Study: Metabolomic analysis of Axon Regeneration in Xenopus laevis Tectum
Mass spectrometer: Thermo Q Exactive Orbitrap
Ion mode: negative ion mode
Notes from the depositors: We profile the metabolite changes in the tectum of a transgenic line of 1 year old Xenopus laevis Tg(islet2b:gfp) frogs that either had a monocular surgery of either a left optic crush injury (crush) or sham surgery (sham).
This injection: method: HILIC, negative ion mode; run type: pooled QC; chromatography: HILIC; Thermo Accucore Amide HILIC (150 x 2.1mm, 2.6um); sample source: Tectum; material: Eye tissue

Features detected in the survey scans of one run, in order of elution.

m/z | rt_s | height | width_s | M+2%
221.800 | 47 | 9.1e4 | 4 | -
178.880 | 48 | 3.9e4 | 6 | -
230.766 | 48 | 2.5e4 | 19 | -
232.764 | 48 | 2.4e4 | 13 | -
234.761 | 48 | 2.0e4 | 13 | -
160.838 | 48 | 1.1e4 | 3 | -
255.771 | 48 | 1.1e4 | 10 | -
239.760 | 48 | 9.0e3 | 14 | -
243.755 | 48 | 6.7e3 | 14 | -
202.802 | 48 | 5.9e3 | 5 | -
257.768 | 48 | 5.8e3 | 18 | -
180.899 | 49 | 7.3e4 | 5 | -
198.808 | 49 | 5.3e4 | 9 | -
128.959 | 49 | 3.4e4 | 4 | -
137.008 | 49 | 3.0e4 | 5 | -
257.819 | 49 | 2.6e4 | 6 | -
136.909 | 49 | 1.8e4 | 6 | -
159.878 | 49 | 1.8e4 | 7 | -
197.802 | 49 | 1.5e4 | 7 | -
141.867 | 49 | 1.5e4 | 7 | -
241.758 | 49 | 1.1e4 | 14 | -
222.811 | 49 | 9.2e3 | 7 | -
203.844 | 49 | 9.0e3 | 6 | -
259.816 | 49 | 8.7e3 | 8 | -
384.936 | 49 | 7.8e3 | 5 | -
177.844 | 49 | 7.3e3 | 7 | -
199.800 | 49 | 6.9e3 | 5 | -
161.849 | 49 | 6.3e3 | 6 | -
163.846 | 49 | 6.0e3 | 6 | -
197.801 | 49 | 5.7e3 | 9 | -
157.862 | 49 | 5.6e3 | 6 | -
172.867 | 51 | 1.1e5 | 5 | -
80.974 | 51 | 9.7e4 | 9 | -
157.872 | 51 | 5.8e4 | 4 | -
191.855 | 51 | 4.6e4 | 8 | -
126.880 | 51 | 3.8e4 | 6 | -
224.803 | 51 | 3.7e4 | 4 | -
146.938 | 51 | 3.4e4 | 6 | -
82.971 | 51 | 3.2e4 | 8 | -
185.865 | 51 | 2.7e4 | 6 | -
189.931 | 51 | 2.4e4 | 5 | -
187.041 | 51 | 2.3e4 | 8 | -
183.848 | 51 | 2.3e4 | 6 | -
182.896 | 51 | 2.2e4 | 6 | -
220.814 | 51 | 2.2e4 | 6 | -
336.859 | 51 | 1.7e4 | 5 | -
326.830 | 51 | 1.3e4 | 5 | -
231.932 | 51 | 1.2e4 | 6 | -
316.948 | 51 | 1.2e4 | 6 | -
185.845 | 51 | 1.2e4 | 7 | -
162.842 | 51 | 1.1e4 | 8 | -
168.875 | 51 | 1.0e4 | 6 | -
316.801 | 51 | 9.1e3 | 5 | -
235.926 | 51 | 7.8e3 | 5 | -
169.873 | 51 | 7.6e3 | 6 | -
339.200 | 51 | 7.6e3 | 6 | -
296.744 | 51 | 7.5e3 | 6 | -
306.773 | 51 | 6.6e3 | 20 | -
128.877 | 52 | 2.2e4 | 7 | -
197.803 | 52 | 1.3e4 | 10 | -
196.811 | 56 | 1.7e4 | 6 | -
225.796 | 57 | 3.3e4 | 6 | -
107.993 | 57 | 2.3e4 | 5 | -
224.803 | 58 | 8.6e4 | 7 | -
180.899 | 58 | 8.4e4 | 5 | -
157.872 | 58 | 8.0e4 | 4 | -
221.800 | 58 | 6.6e4 | 5 | -
223.798 | 58 | 5.8e4 | 5 | -
163.839 | 58 | 5.5e4 | 5 | -
139.001 | 58 | 5.3e4 | 10 | -
146.938 | 58 | 5.3e4 | 4 | -
68.994 | 58 | 4.8e4 | 4 | -
148.007 | 58 | 4.7e4 | 4 | -
214.880 | 58 | 4.6e4 | 4 | -
138.859 | 58 | 4.6e4 | 5 | -
126.880 | 58 | 4.5e4 | 4 | -
180.972 | 58 | 4.5e4 | 4 | -
226.801 | 58 | 4.3e4 | 5 | -
157.870 | 58 | 3.9e4 | 4 | -
183.848 | 58 | 3.9e4 | 5 | -
191.000 | 58 | 3.7e4 | 6 | -
248.961 | 58 | 3.7e4 | 4 | -
164.004 | 58 | 3.7e4 | 9 | -
128.959 | 58 | 3.5e4 | 4 | -
185.865 | 58 | 3.5e4 | 5 | -
186.001 | 58 | 3.4e4 | 4 | -
189.931 | 58 | 3.1e4 | 3 | -
258.916 | 58 | 3.0e4 | 5 | -
128.877 | 58 | 2.8e4 | 4 | -
187.041 | 58 | 2.8e4 | 4 | -
182.896 | 58 | 2.7e4 | 4 | -
129.975 | 58 | 2.7e4 | 4 | -
185.845 | 58 | 2.5e4 | 4 | -
135.970 | 58 | 2.3e4 | 5 | -
336.859 | 58 | 2.3e4 | 4 | -
178.880 | 58 | 2.2e4 | 4 | -
197.889 | 58 | 2.2e4 | 4 | -
159.878 | 58 | 2.0e4 | 5 | -
141.867 | 58 | 2.0e4 | 4 | -
174.864 | 58 | 1.9e4 | 4 | -
326.830 | 58 | 1.9e4 | 5 | -
238.858 | 58 | 1.8e4 | 4 | -
240.855 | 58 | 1.7e4 | 4 | -
325.185 | 58 | 1.6e4 | 5 | -
316.948 | 58 | 1.5e4 | 4 | -
228.799 | 58 | 1.4e4 | 5 | -
146.965 | 58 | 1.4e4 | 4 | -
248.887 | 58 | 1.4e4 | 5 | -
188.933 | 58 | 1.4e4 | 5 | -
231.932 | 58 | 1.3e4 | 4 | -
114.989 | 58 | 1.3e4 | 5 | -
235.926 | 58 | 1.3e4 | 4 | -
161.875 | 58 | 1.2e4 | 5 | -
168.875 | 58 | 1.2e4 | 4 | -
216.877 | 58 | 1.2e4 | 5 | -
143.864 | 58 | 1.1e4 | 4 | -
179.902 | 58 | 1.1e4 | 5 | -
196.947 | 58 | 1.1e4 | 5 | -
227.794 | 58 | 9.8e3 | 5 | -
255.771 | 58 | 9.6e3 | 5 | -
316.801 | 58 | 9.4e3 | 5 | -
123.901 | 58 | 9.4e3 | 5 | -
126.904 | 58 | 8.7e3 | 6 | -
204.791 | 58 | 8.7e3 | 5 | -
169.873 | 58 | 8.6e3 | 4 | -
384.936 | 58 | 8.1e3 | 4 | -
253.773 | 58 | 8.1e3 | 7 | -
247.810 | 58 | 7.9e3 | 6 | -
264.935 | 58 | 7.9e3 | 5 | -
325.834 | 58 | 7.8e3 | 5 | -
199.886 | 58 | 7.6e3 | 13 | -
186.045 | 58 | 7.1e3 | 5 | -
197.963 | 58 | 7.1e3 | 4 | -
265.877 | 58 | 6.7e3 | 5 | -
171.870 | 58 | 6.7e3 | 7 | -
339.200 | 58 | 6.5e3 | 5 | -
178.904 | 58 | 6.5e3 | 6 | -
308.770 | 58 | 6.2e3 | 5 | -
298.741 | 58 | 6.2e3 | 6 | -
145.941 | 58 | 5.9e3 | 6 | -
244.807 | 58 | 5.7e3 | 5 | -
326.904 | 58 | 5.7e3 | 5 | -
191.928 | 58 | 5.6e3 | 5 | -
210.884 | 58 | 5.5e3 | 7 | -
250.884 | 58 | 5.5e3 | 7 | -
316.739 | 59 | 5.9e3 | 12 | -
180.899 | 60 | 2.9e4 | 3 | -
128.959 | 67 | 1.8e4 | 4 | -
102.955 | 67 | 9.5e3 | 5 | -
180.899 | 69 | 4.9e4 | 4 | -
255.822 | 69 | 4.0e4 | 8 | -
257.819 | 69 | 3.9e4 | 6 | -
141.867 | 69 | 1.8e4 | 7 | -
241.758 | 69 | 1.2e4 | 17 | -
243.755 | 69 | 8.6e3 | 18 | -
177.844 | 69 | 7.8e3 | 13 | -
199.800 | 69 | 6.9e3 | 8 | -
211.831 | 69 | 6.0e3 | 8 | -
191.855 | 70 | 1.0e5 | 4 | -
136.861 | 70 | 9.7e4 | 7 | -
82.971 | 70 | 9.3e4 | 6 | -
172.867 | 70 | 8.8e4 | 4 | -
218.093 | 70 | 7.7e4 | 4 | -
139.001 | 70 | 7.3e4 | 6 | -
166.832 | 70 | 7.2e4 | 6 | -
224.803 | 70 | 6.6e4 | 8 | -
421.227 | 70 | 6.0e4 | 7 | 5
186.001 | 70 | 5.7e4 | 6 | -
180.972 | 70 | 5.6e4 | 4 | -
161.842 | 70 | 5.3e4 | 6 | -
191.000 | 70 | 5.0e4 | 8 | -
107.993 | 70 | 4.6e4 | 7 | -
148.007 | 70 | 4.4e4 | 5 | -
226.978 | 70 | 4.3e4 | 8 | -
146.938 | 70 | 4.2e4 | 5 | -
248.961 | 70 | 4.1e4 | 5 | -
129.975 | 70 | 4.0e4 | 5 | -
93.007 | 70 | 3.7e4 | 7 | -
183.848 | 70 | 3.5e4 | 4 | -
128.959 | 70 | 3.5e4 | 4 | -
82.953 | 70 | 3.3e4 | 6 | -
189.931 | 70 | 3.2e4 | 5 | -
146.965 | 70 | 3.1e4 | 8 | -
238.858 | 70 | 3.1e4 | 6 | -
91.004 | 70 | 2.9e4 | 7 | -
91.001 | 70 | 2.8e4 | 7 | -
115.003 | 70 | 2.5e4 | 5 | -
126.880 | 70 | 2.4e4 | 4 | -
182.896 | 70 | 2.4e4 | 4 | -
102.956 | 70 | 2.3e4 | 6 | -
258.916 | 70 | 2.3e4 | 4 | -
135.970 | 70 | 2.2e4 | 6 | -
185.845 | 70 | 2.0e4 | 5 | -
325.185 | 70 | 1.7e4 | 5 | -
128.877 | 70 | 1.7e4 | 4 | -
248.887 | 70 | 1.6e4 | 5 | -
326.830 | 70 | 1.5e4 | 5 | -
138.005 | 70 | 1.4e4 | 9 | -
235.926 | 70 | 1.4e4 | 7 | -
186.103 | 70 | 1.4e4 | 7 | -
